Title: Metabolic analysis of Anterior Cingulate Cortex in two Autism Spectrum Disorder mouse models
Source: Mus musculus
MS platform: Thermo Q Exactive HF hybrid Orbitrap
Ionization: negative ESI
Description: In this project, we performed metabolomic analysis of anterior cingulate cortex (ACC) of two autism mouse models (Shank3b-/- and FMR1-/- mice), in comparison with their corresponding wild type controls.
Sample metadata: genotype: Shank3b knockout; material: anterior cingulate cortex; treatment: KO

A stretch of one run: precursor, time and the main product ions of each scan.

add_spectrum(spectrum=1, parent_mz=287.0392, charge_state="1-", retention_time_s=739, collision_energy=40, peakList=[
    (94.1210, 196),
    (141.9296, 228),
    (142.9245, 301),
    (287.0395, 999)
])

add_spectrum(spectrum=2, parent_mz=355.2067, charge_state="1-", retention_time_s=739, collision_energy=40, peakList=[
    (61.2008, 563),
    (75.5597, 593),
    (98.5099, 691),
    (302.3006, 999)
])

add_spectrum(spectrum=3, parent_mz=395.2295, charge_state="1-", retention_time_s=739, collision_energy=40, peakList=[
    (50.8957, 346),
    (58.1279, 373),
    (59.0141, 999),
    (61.7588, 334),
    (78.7797, 365),
    (106.4184, 367),
    (385.5311, 344)
])

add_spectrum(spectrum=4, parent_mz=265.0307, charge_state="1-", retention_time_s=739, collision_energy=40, peakList=[
    (56.9477, 58),
    (110.9174, 62),
    (129.8977, 74),
    (131.0147, 168),
    (133.0094, 999),
    (142.9250, 229),
    (220.9023, 97),
    (221.0258, 225),
    (245.0216, 83),
    (265.0321, 247)
])

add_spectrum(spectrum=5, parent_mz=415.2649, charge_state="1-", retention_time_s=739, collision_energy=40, peakList=[
    (66.9019, 250),
    (120.0130, 999),
    (285.0384, 280),
    (303.8542, 256),
    (359.8286, 369)
])

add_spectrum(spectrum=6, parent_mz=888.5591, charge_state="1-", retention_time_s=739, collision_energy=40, peakList=[
    (72.9754, 505),
    (77.0940, 459),
    (87.0565, 869),
    (96.0092, 999),
    (128.0359, 673),
    (135.8643, 622),
    (178.0436, 608),
    (409.7053, 639),
    (580.1773, 539),
    (635.1953, 618)
])

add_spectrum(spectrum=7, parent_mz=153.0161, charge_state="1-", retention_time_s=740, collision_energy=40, peakList=[
    (133.0098, 999),
    (153.0154, 198)
])

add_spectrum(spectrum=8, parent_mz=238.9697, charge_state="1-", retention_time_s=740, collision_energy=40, peakList=[
    (59.0141, 999),
    (116.9292, 175),
    (153.1904, 62),
    (185.8235, 54),
    (211.9461, 90),
    (223.0290, 406)
])

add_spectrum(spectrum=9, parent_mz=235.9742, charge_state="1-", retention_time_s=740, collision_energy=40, peakList=[
    (59.0141, 999),
    (191.9847, 75),
    (235.9740, 43)
])

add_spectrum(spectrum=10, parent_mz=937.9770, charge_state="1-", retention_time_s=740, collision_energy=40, peakList=[
    (87.9874, 938),
    (90.9274, 890),
    (110.0254, 999),
    (174.9758, 958)
])

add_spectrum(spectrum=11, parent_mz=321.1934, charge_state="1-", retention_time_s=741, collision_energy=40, peakList=[
    (56.9111, 23),
    (74.9909, 27),
    (76.9703, 443),
    (94.9810, 74),
    (134.9945, 26),
    (136.0380, 21),
    (141.9299, 37),
    (142.9257, 51),
    (150.9894, 71),
    (152.9695, 40),
    (175.0207, 28),
    (287.1514, 67),
    (293.1266, 25),
    (302.2865, 103),
    (303.1454, 42),
    (303.1825, 430),
    (305.1625, 43),
    (321.1930, 999)
])

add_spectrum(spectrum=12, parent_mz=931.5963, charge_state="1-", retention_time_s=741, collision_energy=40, peakList=[
    (101.1361, 999),
    (165.0811, 704),
    (188.8631, 685),
    (213.8222, 714),
    (302.3018, 936),
    (573.9542, 761)
])

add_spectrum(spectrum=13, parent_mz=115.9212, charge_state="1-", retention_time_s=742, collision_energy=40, peakList=[
    (99.9262, 393),
    (115.9211, 999)
])

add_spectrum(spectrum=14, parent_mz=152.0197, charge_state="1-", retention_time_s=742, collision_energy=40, peakList=[
    (56.9749, 61),
    (62.9078, 61),
    (132.0135, 999),
    (133.0095, 359),
    (152.0196, 191)
])

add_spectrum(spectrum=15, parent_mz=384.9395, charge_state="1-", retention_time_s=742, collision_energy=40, peakList=[
    (59.0141, 999),
    (101.1400, 241),
    (142.8987, 251),
    (302.3092, 277)
])

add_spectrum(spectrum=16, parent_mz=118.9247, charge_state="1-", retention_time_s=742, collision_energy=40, peakList=[
    (99.9260, 20),
    (99.9328, 6),
    (101.9243, 42),
    (101.9305, 7),
    (118.9247, 999)
])

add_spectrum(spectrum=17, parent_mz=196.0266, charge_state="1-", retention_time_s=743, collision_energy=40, peakList=[
    (127.0115, 319),
    (132.0134, 999),
    (132.9267, 344),
    (133.0095, 927),
    (143.0281, 367),
    (176.0210, 451)
])

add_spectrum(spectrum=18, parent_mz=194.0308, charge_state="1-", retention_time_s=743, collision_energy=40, peakList=[
    (59.0139, 999),
    (81.9489, 624),
    (88.0909, 558),
    (146.8898, 597)
])

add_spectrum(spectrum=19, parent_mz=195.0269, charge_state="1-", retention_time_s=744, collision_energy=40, peakList=[
    (131.0152, 999),
    (132.0135, 818),
    (136.9867, 530),
    (147.8190, 707),
    (176.8965, 824)
])

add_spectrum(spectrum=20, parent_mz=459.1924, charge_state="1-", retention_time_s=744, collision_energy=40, peakList=[
    (50.5920, 939),
    (59.3645, 974),
    (175.8623, 943),
    (352.9010, 999)
])

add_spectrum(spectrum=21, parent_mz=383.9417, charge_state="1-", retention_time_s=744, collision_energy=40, peakList=[
    (59.0141, 999),
    (129.9143, 141),
    (289.1667, 182),
    (302.2780, 249),
    (370.1812, 137)
])

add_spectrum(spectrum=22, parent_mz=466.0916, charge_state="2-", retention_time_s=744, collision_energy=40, peakList=[
    (65.4548, 421),
    (98.3641, 489),
    (121.0304, 999),
    (129.4792, 497),
    (195.3159, 457),
    (230.6649, 477),
    (265.3775, 502),
    (274.0498, 874),
    (338.1022, 472),
    (383.2611, 570),
    (687.8673, 535)
])

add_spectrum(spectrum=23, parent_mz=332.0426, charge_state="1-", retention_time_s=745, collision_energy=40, peakList=[
    (96.1295, 269),
    (114.0877, 240),
    (142.9254, 999),
    (236.2346, 357),
    (281.7359, 273),
    (314.0309, 441),
    (332.0420, 475)
])

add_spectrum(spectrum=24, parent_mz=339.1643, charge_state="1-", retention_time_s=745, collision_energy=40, peakList=[
    (183.0123, 349),
    (271.1240, 71),
    (302.2998, 76),
    (339.1637, 999)
])

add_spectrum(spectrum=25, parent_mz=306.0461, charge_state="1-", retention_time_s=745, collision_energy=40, peakList=[
    (86.9906, 98),
    (130.0177, 159),
    (131.0139, 195),
    (174.0247, 966),
    (175.0209, 748),
    (186.1258, 99),
    (244.0280, 142),
    (262.0388, 124),
    (288.0359, 999),
    (302.2919, 224),
    (306.0450, 297)
])

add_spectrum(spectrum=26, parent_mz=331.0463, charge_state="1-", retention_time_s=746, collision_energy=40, peakList=[
    (119.1345, 115),
    (141.9296, 112),
    (142.9255, 999),
    (313.0372, 196)
])

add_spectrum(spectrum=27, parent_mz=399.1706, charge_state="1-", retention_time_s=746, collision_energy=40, peakList=[
    (154.9478, 999),
    (172.9584, 79),
    (302.2882, 47),
    (399.1710, 88)
])

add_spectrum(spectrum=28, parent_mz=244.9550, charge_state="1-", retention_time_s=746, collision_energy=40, peakList=[
    (142.9254, 999),
    (143.9259, 77),
    (244.9555, 495)
])

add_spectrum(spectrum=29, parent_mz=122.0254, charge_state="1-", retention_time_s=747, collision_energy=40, peakList=[
    (66.0350, 398),
    (77.9492, 156),
    (94.0301, 999),
    (122.0248, 816)
])

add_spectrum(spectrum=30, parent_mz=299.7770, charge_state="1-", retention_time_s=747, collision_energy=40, peakList=[
    (56.0738, 103),
    (56.9911, 122),
    (62.9262, 113),
    (81.1158, 117),
    (199.8523, 999),
    (268.2267, 105),
    (293.8977, 110),
    (299.7778, 449)
])

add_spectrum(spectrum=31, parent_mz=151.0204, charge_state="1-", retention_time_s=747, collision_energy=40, peakList=[
    (83.0382, 56),
    (103.0972, 61),
    (131.0142, 999),
    (132.0133, 267),
    (136.0174, 104),
    (151.0213, 56)
])

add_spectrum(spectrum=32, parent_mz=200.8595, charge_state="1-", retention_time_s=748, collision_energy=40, peakList=[
    (99.9262, 999),
    (200.8598, 687)
])

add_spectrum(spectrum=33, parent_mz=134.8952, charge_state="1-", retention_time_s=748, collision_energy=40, peakList=[
    (99.9263, 52),
    (134.8951, 999)
])

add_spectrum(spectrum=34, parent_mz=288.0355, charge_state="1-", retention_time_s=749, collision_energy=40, peakList=[
    (53.1828, 129),
    (66.2725, 135),
    (66.7960, 138),
    (108.9949, 135),
    (142.9250, 176),
    (288.0360, 999)
])

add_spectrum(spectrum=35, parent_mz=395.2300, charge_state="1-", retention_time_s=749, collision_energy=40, peakList=[
    (52.9911, 285),
    (59.0139, 999),
    (101.1327, 297),
    (134.8984, 281),
    (149.1133, 268),
    (213.1822, 330),
    (302.2999, 289)
])

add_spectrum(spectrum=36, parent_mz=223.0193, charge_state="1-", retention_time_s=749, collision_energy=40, peakList=[
    (53.0588, 804),
    (74.9906, 999),
    (179.0127, 834)
])

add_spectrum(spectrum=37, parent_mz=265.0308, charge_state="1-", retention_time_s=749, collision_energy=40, peakList=[
    (80.0737, 60),
    (131.0140, 257),
    (133.0096, 999),
    (142.9255, 57),
    (218.1449, 62),
    (221.0242, 201),
    (239.2986, 61),
    (247.0218, 90),
    (265.0305, 348)
])

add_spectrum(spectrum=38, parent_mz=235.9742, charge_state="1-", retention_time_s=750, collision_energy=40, peakList=[
    (59.0140, 999),
    (191.9846, 78),
    (235.9743, 41)
])

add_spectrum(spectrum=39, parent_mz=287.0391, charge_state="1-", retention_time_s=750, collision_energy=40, peakList=[
    (142.9254, 562),
    (206.1977, 151),
    (287.0387, 999)
])

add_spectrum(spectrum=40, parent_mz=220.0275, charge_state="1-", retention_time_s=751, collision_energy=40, peakList=[
    (57.0853, 15),
    (60.9978, 15),
    (87.0069, 19),
    (88.0060, 37),
    (89.0025, 72),
    (117.9293, 32),
    (118.9258, 29),
    (143.9254, 65),
    (175.9523, 25),
    (176.0198, 20),
    (202.0178, 22),
    (220.0273, 999)
])

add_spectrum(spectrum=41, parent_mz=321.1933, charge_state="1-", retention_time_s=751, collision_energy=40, peakList=[
    (74.9909, 37),
    (76.9703, 471),
    (93.0010, 20),
    (94.9810, 100),
    (134.9942, 49),
    (142.9252, 26),
    (150.9887, 95),
    (152.9689, 36),
    (175.0222, 28),
    (287.1512, 60),
    (303.1821, 454),
    (304.1817, 22),
    (305.1618, 53),
    (313.1111, 20),
    (321.1930, 999)
])

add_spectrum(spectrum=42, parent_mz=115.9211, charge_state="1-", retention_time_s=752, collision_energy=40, peakList=[
    (99.9262, 392),
    (115.9211, 999)
])

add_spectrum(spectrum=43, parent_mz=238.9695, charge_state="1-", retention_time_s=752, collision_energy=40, peakList=[
    (59.0140, 999),
    (116.9290, 151),
    (194.9072, 96),
    (223.0286, 131)
])

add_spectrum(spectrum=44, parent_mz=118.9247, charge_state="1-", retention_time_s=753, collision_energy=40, peakList=[
    (99.9259, 18),
    (101.9245, 43),
    (101.9309, 7),
    (118.9247, 999)
])

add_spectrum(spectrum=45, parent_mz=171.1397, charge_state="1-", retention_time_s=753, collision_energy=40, peakList=[
    (130.0173, 77),
    (171.1398, 999)
])

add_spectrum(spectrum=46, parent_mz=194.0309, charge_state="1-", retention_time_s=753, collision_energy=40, peakList=[
    (55.8426, 419),
    (59.0140, 999),
    (59.5017, 320),
    (88.5389, 412),
    (130.0174, 502),
    (138.9711, 432)
])

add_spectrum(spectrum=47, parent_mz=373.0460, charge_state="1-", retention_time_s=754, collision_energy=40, peakList=[
    (162.1991, 290),
    (172.9655, 325),
    (208.9775, 339),
    (219.8527, 238),
    (225.0076, 523),
    (357.0148, 999)
])

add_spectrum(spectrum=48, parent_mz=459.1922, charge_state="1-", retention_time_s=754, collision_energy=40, peakList=[
    (154.9479, 901),
    (172.9585, 847),
    (192.8849, 778),
    (445.8698, 999)
])

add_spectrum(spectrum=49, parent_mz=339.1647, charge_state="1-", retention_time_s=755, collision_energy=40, peakList=[
    (100.0194, 46),
    (137.0828, 46),
    (183.0127, 406),
    (339.1646, 999)
])

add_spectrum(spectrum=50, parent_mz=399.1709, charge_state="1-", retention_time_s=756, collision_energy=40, peakList=[
    (154.9480, 999),
    (172.9581, 77),
    (399.1709, 103)
])

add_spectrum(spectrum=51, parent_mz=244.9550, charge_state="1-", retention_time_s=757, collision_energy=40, peakList=[
    (142.9254, 999),
    (143.9250, 88),
    (244.9555, 508)
])

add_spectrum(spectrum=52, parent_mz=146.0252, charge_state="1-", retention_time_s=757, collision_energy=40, peakList=[
    (107.9159, 62),
    (146.0253, 999)
])

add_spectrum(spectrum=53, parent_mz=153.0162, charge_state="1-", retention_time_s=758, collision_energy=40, peakList=[
    (52.1368, 61),
    (64.4112, 50),
    (71.2715, 48),
    (98.3170, 50),
    (98.6673, 49),
    (103.1790, 50),
    (123.6568, 46),
    (133.0097, 999),
    (148.0552, 49),
    (153.0164, 227)
])

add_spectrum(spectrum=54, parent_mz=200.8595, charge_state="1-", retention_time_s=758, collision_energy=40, peakList=[
    (99.9262, 999),
    (200.8598, 672)
])

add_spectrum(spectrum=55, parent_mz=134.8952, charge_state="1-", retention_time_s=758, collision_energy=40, peakList=[
    (99.9261, 55),
    (117.9191, 8),
    (134.8951, 999)
])

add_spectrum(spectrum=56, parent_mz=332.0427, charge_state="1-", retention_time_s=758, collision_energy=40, peakList=[
    (90.1090, 342),
    (92.8785, 305),
    (141.9286, 540),
    (142.9250, 999),
    (302.2917, 731),
    (314.0309, 505),
    (332.0394, 961)
])

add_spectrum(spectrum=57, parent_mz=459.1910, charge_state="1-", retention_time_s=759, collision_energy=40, peakList=[
    (62.8974, 910),
    (73.9461, 859),
    (102.9610, 759),
    (220.9464, 999),
    (274.9150, 855)
])

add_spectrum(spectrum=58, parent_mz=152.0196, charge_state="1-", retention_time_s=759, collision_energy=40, peakList=[
    (50.9806, 64),
    (84.9602, 68),
    (87.9985, 66),
    (115.9885, 61),
    (132.0134, 999),
    (133.0097, 387),
    (152.0193, 181)
])

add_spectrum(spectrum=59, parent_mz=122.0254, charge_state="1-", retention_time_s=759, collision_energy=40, peakList=[
    (66.0352, 434),
    (90.9813, 179),
    (94.0301, 893),
    (101.1324, 204),
    (122.0251, 999)
])

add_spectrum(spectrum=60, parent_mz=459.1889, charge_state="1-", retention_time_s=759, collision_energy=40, peakList=[
    (70.9325, 451),
    (78.0370, 474),
    (302.3029, 999),
    (370.7425, 471)
])

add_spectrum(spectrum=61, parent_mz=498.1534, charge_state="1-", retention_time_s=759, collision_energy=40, peakList=[
    (56.0640, 484),
    (79.0656, 544),
    (86.0328, 532),
    (196.0279, 549),
    (302.2894, 999),
    (402.1006, 619),
    (413.0418, 602),
    (438.1343, 607),
    (456.1424, 814)
])

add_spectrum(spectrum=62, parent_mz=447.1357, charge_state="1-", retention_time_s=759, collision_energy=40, peakList=[
    (72.8872, 72),
    (78.9593, 302),
    (121.0756, 80),
    (149.0018, 165),
    (149.1324, 71),
    (268.8998, 80),
    (302.2792, 155),
    (302.3134, 106),
    (343.6648, 74),
    (447.1351, 999)
])

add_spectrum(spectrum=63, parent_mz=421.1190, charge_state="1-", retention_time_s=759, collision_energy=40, peakList=[
    (80.9710, 311),
    (155.9247, 235),
    (202.8722, 256),
    (421.1185, 999)
])

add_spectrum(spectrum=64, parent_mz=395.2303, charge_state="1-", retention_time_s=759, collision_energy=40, peakList=[
    (52.0814, 255),
    (59.0141, 999),
    (74.9256, 262),
    (101.0933, 226),
    (177.0575, 273),
    (211.7797, 215),
    (261.0318, 226),
    (294.2236, 226),
    (302.2880, 440),
    (344.1610, 288)
])

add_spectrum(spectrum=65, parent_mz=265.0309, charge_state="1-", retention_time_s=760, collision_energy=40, peakList=[
    (131.0141, 235),
    (133.0097, 999),
    (142.9256, 139),
    (221.0241, 213),
    (265.0311, 237)
])

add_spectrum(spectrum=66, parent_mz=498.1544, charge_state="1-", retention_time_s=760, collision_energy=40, peakList=[
    (54.5632, 738),
    (70.2807, 852),
    (75.3479, 708),
    (76.1692, 711),
    (78.5676, 876),
    (114.1763, 753),
    (142.0086, 865),
    (456.1441, 999)
])

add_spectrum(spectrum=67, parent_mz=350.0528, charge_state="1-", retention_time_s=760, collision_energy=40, peakList=[
    (84.7530, 819),
    (123.8700, 941),
    (129.9070, 921),
    (216.5100, 894),
    (250.9356, 999)
])

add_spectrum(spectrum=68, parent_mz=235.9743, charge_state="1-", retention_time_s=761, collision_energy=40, peakList=[
    (59.0140, 999),
    (191.9845, 80),
    (235.9740, 51)
])

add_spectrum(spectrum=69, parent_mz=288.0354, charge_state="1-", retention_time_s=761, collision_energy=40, peakList=[
    (64.5228, 122),
    (85.6410, 102),
    (118.2548, 128),
    (120.5615, 106),
    (135.2397, 105),
    (142.9258, 290),
    (162.4646, 111),
    (226.7088, 132),
    (288.0356, 999)
])

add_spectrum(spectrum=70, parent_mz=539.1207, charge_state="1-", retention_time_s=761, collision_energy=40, peakList=[
    (58.0515, 210),
    (64.8898, 236),
    (68.0337, 239),
    (99.9262, 622),
    (164.1008, 201),
    (227.1761, 206),
    (539.1229, 999)
])

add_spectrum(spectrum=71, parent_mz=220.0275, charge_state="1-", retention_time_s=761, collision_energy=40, peakList=[
    (87.0070, 25),
    (88.0061, 40),
    (89.0029, 95),
    (117.9286, 41),
    (118.9258, 22),
    (143.9252, 60),
    (161.9368, 17),
    (175.9520, 19),
    (176.0195, 18),
    (202.0173, 26),
    (202.8524, 37),
    (202.9722, 16),
    (220.0273, 999)
])

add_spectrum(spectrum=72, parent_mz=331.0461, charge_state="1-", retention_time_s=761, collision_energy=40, peakList=[
    (59.0137, 191),
    (142.9253, 999),
    (155.8794, 136),
    (331.0451, 255)
])

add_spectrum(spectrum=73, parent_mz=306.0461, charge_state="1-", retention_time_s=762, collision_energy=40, peakList=[
    (130.0176, 204),
    (131.0137, 298),
    (147.0235, 90),
    (174.0247, 961),
    (175.0212, 806),
    (218.0316, 103),
    (288.0362, 999),
    (289.0308, 140),
    (302.2944, 129),
    (306.0458, 293)
])

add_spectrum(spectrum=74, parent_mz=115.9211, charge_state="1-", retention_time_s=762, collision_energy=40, peakList=[
    (99.9262, 403),
    (115.9211, 999)
])
